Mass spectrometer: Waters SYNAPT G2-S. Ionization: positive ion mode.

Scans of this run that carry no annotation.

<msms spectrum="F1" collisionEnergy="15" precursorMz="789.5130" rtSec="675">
<mz>184.0739 401.2506 423.7577 500.0950 507.4070 598.6099 635.3939 646.4186 716.5645 736.2963 736.7672 750.4663 752.1537 752.6805 768.6499 777.4632 787.5260 789.5128</mz>
<rel_int>100 27 25 22 22 23 21 22 33 24 28 31 23 32 33 22 22 56</rel_int>
</msms>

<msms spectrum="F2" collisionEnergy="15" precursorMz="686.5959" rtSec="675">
<mz>133.0860 360.2094 414.7471 424.7577 442.2650 504.8053 534.3301 555.8398 563.3324 590.5106 635.3882 670.4265 674.5883 677.4310 677.4729 679.9230 682.4358 683.7150</mz>
<rel_int>78 69 79 76 74 93 64 64 69 91 65 74 65 69 89 64 63 100</rel_int>
</msms>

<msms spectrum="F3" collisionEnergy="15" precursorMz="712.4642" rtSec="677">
<mz>52.0315 213.0486 257.8337 482.3066 622.4872 664.4203 665.8226 672.1607 678.5162 682.0160 684.5999 685.6225 688.2936 689.7313 694.6251 699.4395 701.7780 702.1063</mz>
<rel_int>64 72 98 82 74 67 62 74 61 65 65 66 84 65 99 100 92 70</rel_int>
</msms>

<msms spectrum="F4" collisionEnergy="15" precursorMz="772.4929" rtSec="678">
<mz>417.2466 554.9894 621.3791 640.3951 699.7681 702.4388 704.2673 713.6179 738.8549 738.9662 747.3147 747.4402 752.9653 759.0739 761.4874 761.7024 770.9883 772.4877</mz>
<rel_int>27 54 27 34 30 28 31 36 39 28 29 35 72 37 33 28 37 100</rel_int>
</msms>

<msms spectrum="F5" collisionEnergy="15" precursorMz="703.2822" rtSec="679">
<mz>89.0604 350.3974 350.7268 350.8951 351.0708 351.2549 461.0883 607.5623 650.9199 652.0632 675.7438 679.9158 687.1744 692.1018 694.5538 694.9248 696.5794 698.3743</mz>
<rel_int>60 100 43 53 45 45 61 49 38 44 41 76 44 41 50 40 56 38</rel_int>
</msms>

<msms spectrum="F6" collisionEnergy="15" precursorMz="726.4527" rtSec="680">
<mz>89.0592 199.0963 510.3265 537.3502 567.1142 588.7880 602.0507 626.8007 632.0655 635.9001 651.1415 671.1829 699.4406 702.1736 704.9329 716.9621 724.4545 726.4533</mz>
<rel_int>21 30 19 23 36 32 21 18 23 17 22 19 18 18 21 23 25 100</rel_int>
</msms>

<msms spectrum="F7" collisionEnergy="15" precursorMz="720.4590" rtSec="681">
<mz>199.0912 551.3269 581.8577 603.1888 614.1165 615.3873 660.6771 678.5590 694.5825 694.9363 701.0172 705.1588 705.9612 706.2460 710.6191 718.7803 718.9523 720.4534</mz>
<rel_int>53 69 56 67 62 64 63 78 60 77 87 100 65 69 74 54 84 85</rel_int>
</msms>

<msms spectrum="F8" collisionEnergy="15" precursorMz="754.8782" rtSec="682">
<mz>133.0862 356.9753 388.2400 461.2704 558.1462 559.7367 564.7290 605.3908 675.1232 685.3195 702.2830 715.2248 717.8460 721.4540 728.3177 729.4484 737.4629 743.6474</mz>
<rel_int>52 52 55 53 60 62 73 65 80 89 93 70 64 60 89 100 86 58</rel_int>
</msms>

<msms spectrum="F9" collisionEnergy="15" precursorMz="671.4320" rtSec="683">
<mz>336.0135 452.2868 504.0719 524.3940 541.0856 549.0880 557.3384 563.3506 574.3652 578.0242 621.8976 635.3967 643.5295 653.6755 658.7363 662.7542 663.0806 665.4009</mz>
<rel_int>37 44 58 39 40 40 42 41 45 47 100 46 46 78 38 59 51 69</rel_int>
</msms>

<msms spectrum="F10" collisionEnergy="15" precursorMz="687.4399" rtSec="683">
<mz>407.2380 475.2909 484.9143 524.1487 590.8789 606.8652 607.3790 614.1932 617.1324 622.3947 637.7943 640.3785 644.4188 650.6177 662.5871 664.4106 665.9146 678.0887</mz>
<rel_int>54 100 65 64 85 58 80 85 71 74 55 53 56 67 79 53 55 61</rel_int>
</msms>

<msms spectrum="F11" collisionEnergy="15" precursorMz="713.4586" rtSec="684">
<mz>215.1303 386.2296 465.9664 484.2954 508.0618 509.5597 535.4750 594.8656 599.2650 622.3924 639.0112 645.3873 679.4221 685.2446 701.7676 703.0391 711.9472 713.4536</mz>
<rel_int>59 38 44 39 82 38 58 38 37 40 60 52 66 65 100 46 50 43</rel_int>
</msms>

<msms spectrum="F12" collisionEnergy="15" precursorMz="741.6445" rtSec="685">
<mz>576.3596 587.0872 629.3769 665.0010 684.7455 687.9161 708.4014 713.7762 714.6109 720.1367 721.2175 723.7998 729.9805 730.2936 733.1194 736.1158 739.6807 741.6536</mz>
<rel_int>66 54 65 51 61 53 49 72 57 56 70 59 51 54 62 100 49 48</rel_int>
</msms>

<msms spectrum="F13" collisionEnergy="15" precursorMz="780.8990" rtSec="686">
<mz>89.0611 184.0758 282.8416 283.1793 322.4019 509.9756 548.9262 723.8123 728.2888 735.2062 744.0859 746.8571 753.2973 766.5085 770.3000 770.4879 770.6506 770.6865</mz>
<rel_int>65 63 46 62 45 48 68 65 100 61 63 65 49 46 49 81 52 63</rel_int>
</msms>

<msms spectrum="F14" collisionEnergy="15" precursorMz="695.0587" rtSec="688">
<mz>195.1110 237.1591 269.1677 325.7997 398.9123 457.2794 479.3032 511.5767 526.8191 586.3675 628.8989 635.8960 645.4601 654.4363 666.4219 673.7086 679.8100 684.7659</mz>
<rel_int>73 72 70 67 74 75 100 70 62 62 72 86 66 63 71 82 64 75</rel_int>
</msms>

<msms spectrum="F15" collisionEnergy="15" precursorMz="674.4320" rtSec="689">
<mz>402.2647 489.1973 505.3029 508.8028 511.3146 530.0694 548.8352 549.0048 561.0061 563.3338 567.8544 631.6569 634.3093 639.4161 662.2286 662.4140 665.2527 672.0235</mz>
<rel_int>54 46 52 48 74 47 54 57 53 49 47 57 53 58 100 81 70 96</rel_int>
</msms>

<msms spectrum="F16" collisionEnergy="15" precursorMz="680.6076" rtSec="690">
<mz>133.0880 442.4761 473.9728 531.9860 570.3519 596.8672 597.8270 625.9039 636.5571 647.4128 649.9097 656.0081 663.5928 667.6235 669.8497 676.1317 676.6815 680.6135</mz>
<rel_int>46 54 66 46 66 79 100 64 56 53 47 54 95 47 78 51 59 73</rel_int>
</msms>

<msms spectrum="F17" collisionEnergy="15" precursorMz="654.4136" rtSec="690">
<mz>159.0432 311.9563 505.0337 518.8216 520.1129 538.1500 557.0167 569.3512 571.7100 571.8635 572.6863 572.6962 582.6997 592.3689 595.3714 618.6268 641.0825 644.5682</mz>
<rel_int>49 49 45 88 64 47 51 62 51 51 64 100 54 51 50 67 47 48</rel_int>
</msms>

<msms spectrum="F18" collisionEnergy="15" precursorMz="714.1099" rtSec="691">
<mz>455.2787 497.8285 571.0203 573.1505 577.5033 641.3245 646.4076 649.5256 670.2578 676.9247 679.6226 688.0457 689.2768 689.4434 694.9340 697.9584 702.2580 704.3070</mz>
<rel_int>50 44 39 60 44 44 56 40 52 42 43 40 46 100 42 59 49 56</rel_int>
</msms>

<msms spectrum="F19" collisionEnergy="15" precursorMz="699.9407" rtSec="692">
<mz>215.1432 461.2726 469.9659 518.3271 528.0173 541.9391 547.9678 562.3442 665.1586 674.2238 674.7386 679.1290 685.2342 687.4371 689.7681 690.0879 697.8716 699.9372</mz>
<rel_int>100 84 39 37 40 37 36 46 53 55 67 64 59 53 65 40 45 65</rel_int>
</msms>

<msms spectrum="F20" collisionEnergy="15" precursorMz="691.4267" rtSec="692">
<mz>103.0753 243.1514 382.8230 435.2599 445.7765 508.5575 559.0608 577.1547 579.7671 587.6429 624.3835 637.4284 644.1937 659.3928 662.5786 679.9291 684.8549 691.4206</mz>
<rel_int>42 32 65 55 39 32 32 63 35 37 41 32 42 37 43 38 51 100</rel_int>
</msms>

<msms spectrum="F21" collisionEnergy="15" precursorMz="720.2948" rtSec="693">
<mz>255.2120 309.1047 365.9995 440.8666 479.8708 503.2945 545.8376 571.0986 628.5574 666.7512 679.3823 689.4450 692.3445 694.4479 701.7432 706.4514 707.2835 718.4369</mz>
<rel_int>66 69 60 78 88 62 62 69 73 65 100 83 60 81 81 77 63 95</rel_int>
</msms>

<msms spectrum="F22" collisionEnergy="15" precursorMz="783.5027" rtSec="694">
<mz>532.3442 584.9481 592.5676 664.9782 687.8043 695.4258 708.7687 728.1234 755.6827 762.6094 770.1489 770.6726 773.0689 774.1605 777.4499 777.4847 781.9121 783.5031</mz>
<rel_int>47 61 62 63 55 62 61 100 73 84 49 62 48 51 71 53 55 89</rel_int>
</msms>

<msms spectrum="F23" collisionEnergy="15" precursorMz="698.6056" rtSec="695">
<mz>89.0604 359.7010 469.7861 524.6708 562.9557 612.8831 658.1487 672.6474 675.4203 685.4459 686.2205 689.7639 690.4954 690.5730 696.0141 696.4235 697.0408 697.0611</mz>
<rel_int>46 52 47 46 74 53 44 60 55 55 42 100 56 63 43 65 76 57</rel_int>
</msms>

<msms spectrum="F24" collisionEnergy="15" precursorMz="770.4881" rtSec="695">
<mz>195.1081 486.2953 529.3165 611.3707 611.6293 644.3631 644.9257 687.5209 702.4407 724.0721 729.6488 731.8786 746.4771 754.4692 755.9743 760.7939 768.4806 770.4860</mz>
<rel_int>38 43 50 59 47 41 39 39 41 52 40 44 39 53 41 62 49 100</rel_int>
</msms>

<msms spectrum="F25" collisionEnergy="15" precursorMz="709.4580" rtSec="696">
<mz>422.2436 463.2718 488.3077 500.8109 504.5552 595.7169 601.3818 613.8679 660.4212 660.4917 683.6710 684.1757 688.6700 695.4245 696.8451 697.0367 699.2896 709.4540</mz>
<rel_int>32 29 31 31 36 30 30 30 49 47 30 37 45 35 43 45 31 100</rel_int>
</msms>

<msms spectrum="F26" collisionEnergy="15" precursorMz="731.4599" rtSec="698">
<mz>51.9711 103.0763 472.8839 531.7323 620.8898 661.8080 679.6774 688.7051 696.8605 704.4402 705.4547 715.7330 719.2446 720.4384 721.1135 724.0251 724.1943 731.4689</mz>
<rel_int>45 44 100 79 48 49 50 48 56 47 48 56 71 44 85 52 67 85</rel_int>
</msms>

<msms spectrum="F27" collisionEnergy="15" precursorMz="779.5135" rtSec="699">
<mz>89.0595 133.0846 233.1739 337.1935 382.9808 623.3289 636.8989 643.3891 671.3932 696.4070 699.8135 751.6646 754.1407 754.6890 769.6450 770.6445 770.8744 776.1003</mz>
<rel_int>88 47 46 65 47 48 63 49 46 58 62 51 57 56 100 52 47 51</rel_int>
</msms>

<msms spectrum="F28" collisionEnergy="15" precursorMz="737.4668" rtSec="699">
<mz>465.9431 480.2990 486.8965 550.5416 557.3514 575.1484 586.7638 667.6330 671.9255 672.2026 704.6552 709.6360 711.2805 715.4545 726.7696 726.7914 730.9685 735.7980</mz>
<rel_int>62 88 52 52 50 65 66 50 52 58 58 51 47 46 55 50 44 100</rel_int>
</msms>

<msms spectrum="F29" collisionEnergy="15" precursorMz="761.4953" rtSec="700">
<mz>89.0596 184.0757 432.2649 460.4747 581.3657 591.3665 595.3289 607.3718 679.4249 680.1682 703.0029 716.4501 724.0562 741.1179 744.2687 750.3978 753.2808 761.4897</mz>
<rel_int>46 47 55 65 58 44 42 50 42 64 52 63 50 86 43 48 87 100</rel_int>
</msms>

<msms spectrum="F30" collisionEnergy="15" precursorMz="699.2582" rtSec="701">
<mz>199.0925 350.2138 461.9415 553.4943 572.5510 632.0575 635.8901 650.4105 656.4095 658.6168 662.0192 663.0695 664.9335 665.5284 679.4198 687.3928 689.6078 690.7471</mz>
<rel_int>61 53 81 69 67 57 52 60 50 83 100 52 55 58 74 61 77 61</rel_int>
</msms>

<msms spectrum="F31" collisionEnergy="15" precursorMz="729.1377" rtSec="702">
<mz>89.0597 443.7702 575.3834 589.1010 625.3889 679.4366 680.7527 687.4426 690.0997 696.8507 697.0503 710.8127 713.8292 716.0316 716.1730 717.4357 721.6802 729.1288</mz>
<rel_int>53 55 55 46 47 45 83 51 48 51 50 51 66 46 53 91 57 100</rel_int>
</msms>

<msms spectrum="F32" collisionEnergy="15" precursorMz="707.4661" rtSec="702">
<mz>471.2797 544.0116 551.3327 553.0065 607.3878 620.3835 624.1453 663.4421 670.1625 671.9207 672.4218 681.0886 694.6028 695.0220 696.5935 696.8365 697.1117 701.1499</mz>
<rel_int>45 49 100 34 77 57 38 77 41 41 36 50 53 49 43 39 37 94</rel_int>
</msms>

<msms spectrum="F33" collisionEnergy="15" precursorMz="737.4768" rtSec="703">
<mz>445.2703 466.2828 508.9927 577.0262 654.1603 654.9006 686.5582 692.9157 694.7683 701.1186 706.2798 708.6477 710.9543 717.4360 727.4270 728.6311 729.5979 732.5912</mz>
<rel_int>35 40 53 45 65 54 100 56 48 66 35 41 36 73 51 41 37 50</rel_int>
</msms>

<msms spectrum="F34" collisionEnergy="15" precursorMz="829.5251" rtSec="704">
<mz>306.3538 315.1931 331.0990 379.2378 423.6595 508.9151 521.8268 575.3016 586.4866 610.3776 683.0352 713.6670 762.6822 780.1504 797.1594 799.4891 813.2092 829.5262</mz>
<rel_int>4 3 19 3 5 3 4 3 3 4 3 3 5 4 4 3 3 100</rel_int>
</msms>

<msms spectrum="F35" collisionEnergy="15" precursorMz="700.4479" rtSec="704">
<mz>103.0754 191.1306 432.4568 483.0427 517.5496 522.8179 524.3429 553.0192 561.3574 567.8470 587.5458 593.8826 608.7264 672.2515 673.0189 678.1011 688.2914 695.0632</mz>
<rel_int>78 82 100 86 63 65 84 66 74 84 66 90 72 67 65 75 95 78</rel_int>
</msms>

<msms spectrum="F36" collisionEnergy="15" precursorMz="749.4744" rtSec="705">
<mz>325.3125 469.2928 490.0377 520.3195 628.3886 688.8491 690.9036 696.6084 701.7786 714.2078 721.2195 721.4629 727.6021 730.3169 732.1072 738.2599 740.9619 743.1658</mz>
<rel_int>61 64 63 83 83 93 90 90 60 67 89 67 59 62 66 100 66 62</rel_int>
</msms>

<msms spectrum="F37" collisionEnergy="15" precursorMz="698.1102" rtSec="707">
<mz>159.1329 409.2499 417.2534 456.5329 497.5753 556.3416 574.8705 586.9461 597.8887 602.5670 626.7152 646.7277 655.7543 667.0917 671.4049 678.6771 689.2838 694.7783</mz>
<rel_int>52 46 57 55 58 49 58 47 78 86 55 100 46 47 52 58 58 46</rel_int>
</msms>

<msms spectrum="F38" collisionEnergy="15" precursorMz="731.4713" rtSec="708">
<mz>208.1388 397.2474 475.2843 521.3081 534.3148 548.6773 549.1403 555.3588 590.0190 642.5927 655.7794 657.0625 659.3879 668.9244 674.6790 694.9320 709.9620 719.6563</mz>
<rel_int>52 81 50 45 100 43 68 60 47 65 43 46 44 47 57 81 44 51</rel_int>
</msms>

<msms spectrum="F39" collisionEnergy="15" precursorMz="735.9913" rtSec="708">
<mz>199.0894 357.2232 438.4701 489.3171 489.6503 493.5598 497.3111 599.3683 634.0624 635.8987 662.0778 683.0381 702.8991 704.3950 711.2733 719.6438 728.1183 729.4411</mz>
<rel_int>32 35 55 39 60 31 31 48 31 38 100 34 43 32 57 42 40 52</rel_int>
</msms>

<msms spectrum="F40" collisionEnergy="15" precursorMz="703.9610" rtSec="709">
<mz>219.8131 223.1384 407.9228 467.8794 473.0723 514.3133 515.3092 516.6592 519.3263 531.5190 563.7394 606.8654 643.3723 653.0340 653.6599 656.0759 673.9134 702.4324</mz>
<rel_int>47 45 69 52 48 51 46 53 55 77 52 60 53 62 51 74 100 63</rel_int>
</msms>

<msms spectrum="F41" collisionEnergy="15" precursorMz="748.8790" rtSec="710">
<mz>227.9588 246.1480 441.9705 577.3528 651.8951 653.3658 711.2827 718.7772 720.7964 733.8765 735.2718 736.7093 737.4774 737.6735 738.4750 738.9532 740.9435 742.3216</mz>
<rel_int>49 47 89 48 47 73 76 78 69 99 75 68 72 78 100 51 55 58</rel_int>
</msms>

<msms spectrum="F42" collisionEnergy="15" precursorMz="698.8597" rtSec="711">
<mz>197.9116 425.9322 445.2841 546.9354 590.6981 594.8730 600.6594 624.9812 642.3826 646.4134 649.9222 650.2167 673.8123 683.1957 687.7480 689.4247 689.7781 691.0448</mz>
<rel_int>69 60 54 56 59 57 82 70 70 73 68 52 80 53 100 80 55 98</rel_int>
</msms>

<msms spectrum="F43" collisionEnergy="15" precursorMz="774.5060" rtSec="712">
<mz>221.1391 265.1636 446.5163 509.1090 535.3106 564.1118 601.8751 663.4297 663.6663 700.8952 700.9964 707.9449 710.1080 720.7297 743.4658 765.1436 765.3315 767.8084</mz>
<rel_int>53 41 50 51 100 59 49 45 58 48 63 47 48 40 73 47 55 62</rel_int>
</msms>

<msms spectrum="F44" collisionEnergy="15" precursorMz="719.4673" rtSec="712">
<mz>133.0886 184.0735 332.9454 514.3234 528.6636 544.3354 547.3519 548.8302 600.9659 603.3520 611.1315 668.9269 685.9832 699.6198 709.8460 715.8018 717.4382 719.4714</mz>
<rel_int>55 49 59 59 76 66 89 59 55 63 100 53 64 88 49 64 47 64</rel_int>
</msms>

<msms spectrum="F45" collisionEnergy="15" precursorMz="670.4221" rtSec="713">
<mz>366.2269 383.2334 425.8624 467.2812 513.3187 518.0824 548.1408 581.0142 626.3862 628.4394 637.9100 640.3958 641.4066 643.0695 656.2212 661.1633 670.4123 670.4301</mz>
<rel_int>44 47 77 83 44 64 100 45 82 61 66 45 79 98 82 66 49 95</rel_int>
</msms>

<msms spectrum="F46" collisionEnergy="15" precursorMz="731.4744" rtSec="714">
<mz>493.3037 559.0151 564.3311 634.0385 658.6201 669.9137 676.4292 695.6348 701.2532 701.7033 704.4301 706.6282 713.1281 716.9561 717.0554 717.4467 718.9619 723.4526</mz>
<rel_int>40 39 57 43 36 44 34 36 72 39 38 100 48 39 37 37 76 47</rel_int>
</msms>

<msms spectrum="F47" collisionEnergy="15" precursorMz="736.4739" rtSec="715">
<mz>89.0606 158.0896 445.2678 457.2751 528.6702 555.3522 566.6066 597.3732 632.0667 664.9089 672.7621 687.6735 702.0414 703.3315 711.8597 721.2845 723.7881 736.4657</mz>
<rel_int>87 49 45 43 46 75 54 45 75 47 62 58 46 45 81 56 52 100</rel_int>
</msms>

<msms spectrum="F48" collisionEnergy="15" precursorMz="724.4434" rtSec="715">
<mz>87.0448 254.7549 328.0303 446.9403 460.7870 488.3170 504.7135 569.3637 598.0793 598.3445 603.1362 631.6355 661.0766 696.9324 699.3110 703.9163 711.6578 724.4454</mz>
<rel_int>45 53 65 48 35 51 41 49 44 37 45 37 38 38 100 41 50 58</rel_int>
</msms>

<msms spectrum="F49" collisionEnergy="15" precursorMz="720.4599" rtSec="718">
<mz>344.2011 359.7219 439.2585 440.2702 453.6794 453.7735 461.2657 487.8299 531.3200 532.6642 568.0215 578.0996 578.8603 639.3967 646.9197 657.6644 703.0949 705.8410</mz>
<rel_int>73 70 63 83 59 69 55 59 67 56 91 95 70 67 57 100 95 63</rel_int>
</msms>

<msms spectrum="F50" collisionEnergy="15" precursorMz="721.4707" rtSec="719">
<mz>213.1118 388.8024 476.0511 483.3040 574.0032 580.5266 584.0338 621.8869 628.8983 656.1979 678.0159 689.7124 698.1000 708.7709 709.0249 713.5952 716.8672 718.8180</mz>
<rel_int>72 63 78 62 81 63 70 91 68 61 86 87 67 83 82 100 71 75</rel_int>
</msms>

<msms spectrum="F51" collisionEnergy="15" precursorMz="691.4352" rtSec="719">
<mz>89.0606 345.2182 449.5208 465.2907 499.6538 507.9785 514.0926 542.6631 553.0481 599.3671 604.1279 613.0394 648.9115 660.4080 662.4168 681.3099 682.6616 691.4455</mz>
<rel_int>35 31 28 33 30 29 58 27 37 29 30 31 29 29 67 38 50 100</rel_int>
</msms>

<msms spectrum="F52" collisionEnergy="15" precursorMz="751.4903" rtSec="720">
<mz>417.2380 502.3445 578.3650 578.7326 596.1372 630.8577 635.8076 681.4139 694.2658 700.4442 707.7874 710.4691 723.2877 726.1434 730.7220 738.3205 744.1277 749.9879</mz>
<rel_int>53 44 41 47 68 58 41 43 49 67 54 47 52 100 44 49 42 40</rel_int>
</msms>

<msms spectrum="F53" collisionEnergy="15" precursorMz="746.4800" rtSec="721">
<mz>557.6826 564.3241 574.5826 591.0635 617.8657 636.3862 662.2706 670.1183 673.3998 677.2516 710.7879 713.4464 726.9341 735.4571 736.9611 744.6058 746.4711 746.4897</mz>
<rel_int>66 68 60 57 60 79 60 75 65 49 100 51 59 83 56 55 51 67</rel_int>
</msms>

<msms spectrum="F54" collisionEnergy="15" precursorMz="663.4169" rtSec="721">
<mz>155.9258 370.4525 471.2815 475.2890 519.3279 519.8254 545.3336 552.6802 607.3875 611.3774 627.5023 633.0806 635.8845 636.3694 637.0504 638.6082 646.4047 652.5870</mz>
<rel_int>36 38 35 52 37 44 42 37 61 39 91 37 36 40 41 36 37 100</rel_int>
</msms>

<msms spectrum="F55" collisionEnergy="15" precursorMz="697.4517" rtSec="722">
<mz>89.0607 187.1124 404.7527 440.2596 478.2658 515.6524 516.4478 537.9990 603.8681 611.0495 649.7410 660.9184 661.6893 675.4210 683.2615 687.7078 691.2234 695.0185</mz>
<rel_int>53 46 66 48 48 53 53 65 48 100 51 66 63 49 53 54 48 45</rel_int>
</msms>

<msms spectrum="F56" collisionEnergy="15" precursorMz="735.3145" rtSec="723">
<mz>401.2527 442.0651 442.9341 476.2878 523.3367 570.1096 572.6268 593.3563 604.6013 613.6356 635.3462 637.9089 655.4219 679.6650 720.2191 723.4500 724.9191 733.7877</mz>
<rel_int>62 57 63 57 78 78 69 74 100 84 61 81 56 76 63 92 57 61</rel_int>
</msms>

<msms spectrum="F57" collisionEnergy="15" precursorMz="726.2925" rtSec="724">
<mz>215.7832 322.2065 455.2769 460.2828 475.5396 579.1389 617.3979 633.9723 639.0248 644.8949 653.8275 658.8979 666.3979 685.7834 701.7402 708.5950 709.4503 709.6984</mz>
<rel_int>45 75 49 53 53 69 45 45 45 55 76 71 49 63 45 100 57 48</rel_int>
</msms>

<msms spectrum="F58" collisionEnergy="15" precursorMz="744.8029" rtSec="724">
<mz>409.2541 470.9598 489.9798 490.8036 567.3555 582.3782 596.1147 600.8592 635.0803 659.3997 709.4500 709.9355 711.6643 717.8655 734.4711 736.4627 736.5457 736.9672</mz>
<rel_int>52 48 46 49 66 48 55 53 48 85 52 47 62 63 56 56 100 56</rel_int>
</msms>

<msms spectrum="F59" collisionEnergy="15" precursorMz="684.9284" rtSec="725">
<mz>343.3506 362.4216 408.7574 411.2549 522.3193 549.6038 550.2898 569.6050 573.0147 589.3651 600.6145 605.3868 609.1288 637.3836 655.3951 661.4244 674.0301 674.9360</mz>
<rel_int>63 100 71 59 60 80 67 60 88 73 76 59 80 59 90 66 60 61</rel_int>
</msms>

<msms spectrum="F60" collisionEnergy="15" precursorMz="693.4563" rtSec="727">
<mz>176.9694 223.1434 334.0047 424.0417 445.2722 445.2851 460.8823 550.0568 615.8882 654.6931 655.1232 662.4330 667.5834 673.6459 682.4254 682.6519 685.4220 688.7697</mz>
<rel_int>48 62 52 100 56 76 56 48 48 49 77 86 88 56 47 58 95 52</rel_int>
</msms>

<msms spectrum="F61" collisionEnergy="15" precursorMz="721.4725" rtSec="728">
<mz>224.1338 433.4546 516.0669 537.6811 599.3701 620.8873 628.6411 643.2961 645.4128 646.6619 668.3865 686.0107 695.0237 698.9345 700.5819 701.5950 711.0646 711.9339</mz>
<rel_int>63 62 58 77 78 69 88 69 65 58 58 87 73 100 93 74 90 62</rel_int>
</msms>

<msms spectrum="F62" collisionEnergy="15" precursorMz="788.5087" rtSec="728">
<mz>184.0753 411.2346 482.0569 493.4587 596.1183 621.3729 633.6545 690.1105 713.4521 717.1898 736.2048 749.4758 749.8644 750.6220 758.9624 776.2893 782.4833 788.5020</mz>
<rel_int>34 31 27 48 28 26 59 26 30 27 39 27 31 43 26 27 25 100</rel_int>
</msms>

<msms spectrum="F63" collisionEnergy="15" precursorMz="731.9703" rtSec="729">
<mz>245.8179 538.3375 560.6040 611.7834 621.7903 622.3826 636.3845 641.8888 645.1821 668.6639 691.6066 693.0937 695.7675 703.7698 714.8609 720.0604 723.4374 727.7456</mz>
<rel_int>58 59 77 64 71 100 55 51 68 54 49 47 96 52 68 53 51 65</rel_int>
</msms>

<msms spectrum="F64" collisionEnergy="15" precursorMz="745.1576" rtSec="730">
<mz>372.2305 530.5135 538.0234 542.7297 548.9454 553.3428 571.6676 588.6124 604.8723 612.8934 621.3744 639.6759 676.9171 682.6212 683.6565 689.8819 719.5212 736.9471</mz>
<rel_int>51 55 55 50 72 57 64 60 57 100 54 77 56 60 51 51 50 65</rel_int>
</msms>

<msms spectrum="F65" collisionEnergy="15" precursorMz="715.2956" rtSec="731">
<mz>147.1015 167.1649 350.9745 421.0096 498.1069 543.5687 557.8685 564.9117 585.8598 609.7058 653.2198 679.4443 689.7600 697.1685 700.7542 702.6534 705.1245 708.8624</mz>
<rel_int>57 56 52 60 69 54 53 53 60 82 57 58 71 100 63 59 56 56</rel_int>
</msms>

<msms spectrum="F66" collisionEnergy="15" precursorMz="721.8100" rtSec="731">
<mz>182.8032 187.0345 393.2397 488.6997 499.3166 500.4035 561.9400 601.7534 602.0457 631.3893 644.8904 684.0668 688.2354 691.7205 699.4330 708.9485 711.4387 719.1055</mz>
<rel_int>60 60 82 70 66 76 66 75 60 82 100 61 85 100 60 77 93 69</rel_int>
</msms>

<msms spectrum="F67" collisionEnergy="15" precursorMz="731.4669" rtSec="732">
<mz>133.0869 415.2595 514.9750 522.0771 588.0060 617.8107 624.6417 631.9976 666.0324 669.9036 693.2411 699.6566 706.2859 708.8915 718.2550 725.4406 729.6749 731.4672</mz>
<rel_int>54 57 58 71 60 90 56 63 100 58 71 95 69 55 86 53 92 70</rel_int>
</msms>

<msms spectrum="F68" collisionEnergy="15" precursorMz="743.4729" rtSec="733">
<mz>305.3405 359.2009 417.2461 484.1013 510.3210 544.9945 556.0007 560.3196 611.3820 615.7157 659.4039 687.3014 688.2485 691.3884 716.2295 732.8485 735.6262 738.5791</mz>
<rel_int>33 37 65 42 33 37 34 36 36 38 34 93 57 100 38 73 49 44</rel_int>
</msms>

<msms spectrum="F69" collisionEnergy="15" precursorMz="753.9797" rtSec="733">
<mz>87.0435 202.1182 229.7961 238.8189 367.2393 471.6874 509.9110 555.9105 571.3734 599.2574 656.0957 662.1507 666.6032 673.3690 682.2282 683.1718 728.6752 730.7289</mz>
<rel_int>47 51 48 100 62 55 50 87 59 47 63 80 86 55 48 48 56 53</rel_int>
</msms>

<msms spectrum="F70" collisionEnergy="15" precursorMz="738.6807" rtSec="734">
<mz>157.8252 351.7332 504.9746 517.7236 548.1049 648.2052 670.2808 677.2614 678.4252 690.9211 700.5590 714.7856 723.8652 725.4539 726.1273 729.2675 729.2996 729.5154</mz>
<rel_int>54 55 55 49 58 71 80 73 51 63 51 51 73 45 49 100 60 57</rel_int>
</msms>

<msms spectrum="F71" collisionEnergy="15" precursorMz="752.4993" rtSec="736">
<mz>413.2339 503.3264 520.3109 536.1159 554.5380 570.6910 614.9406 619.1306 649.6666 668.9243 680.4109 696.7567 714.1204 720.5765 730.9564 740.5464 747.7325 752.5004</mz>
<rel_int>52 73 63 53 59 61 52 50 44 47 52 44 45 100 48 48 45 50</rel_int>
</msms>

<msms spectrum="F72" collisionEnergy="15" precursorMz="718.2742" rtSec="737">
<mz>187.1230 224.0282 409.2185 480.0402 501.8046 508.7076 528.3199 545.0936 590.2495 607.8741 613.1371 625.6309 635.3991 674.4344 682.2332 685.2400 702.8342 713.7577</mz>
<rel_int>58 56 45 59 88 100 61 91 52 67 94 56 46 48 46 49 46 51</rel_int>
</msms>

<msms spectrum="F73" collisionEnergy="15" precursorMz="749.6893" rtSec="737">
<mz>315.9991 337.4049 421.9257 475.2879 475.5403 483.2838 552.5945 557.7639 585.5045 615.8707 636.1500 659.4103 665.7229 671.4208 681.4272 697.4158 729.7112 737.6611</mz>
<rel_int>94 51 64 65 52 53 54 54 60 96 54 100 54 54 63 61 65 58</rel_int>
</msms>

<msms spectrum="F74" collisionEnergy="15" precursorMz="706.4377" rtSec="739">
<mz>468.2997 505.9019 511.4453 559.0910 598.6276 603.7066 605.8786 618.5769 619.6857 621.0667 636.0808 653.8824 659.7520 661.7736 671.0150 682.4292 689.6134 692.0223</mz>
<rel_int>49 52 36 46 68 42 42 58 68 36 36 39 45 89 100 37 39 47</rel_int>
</msms>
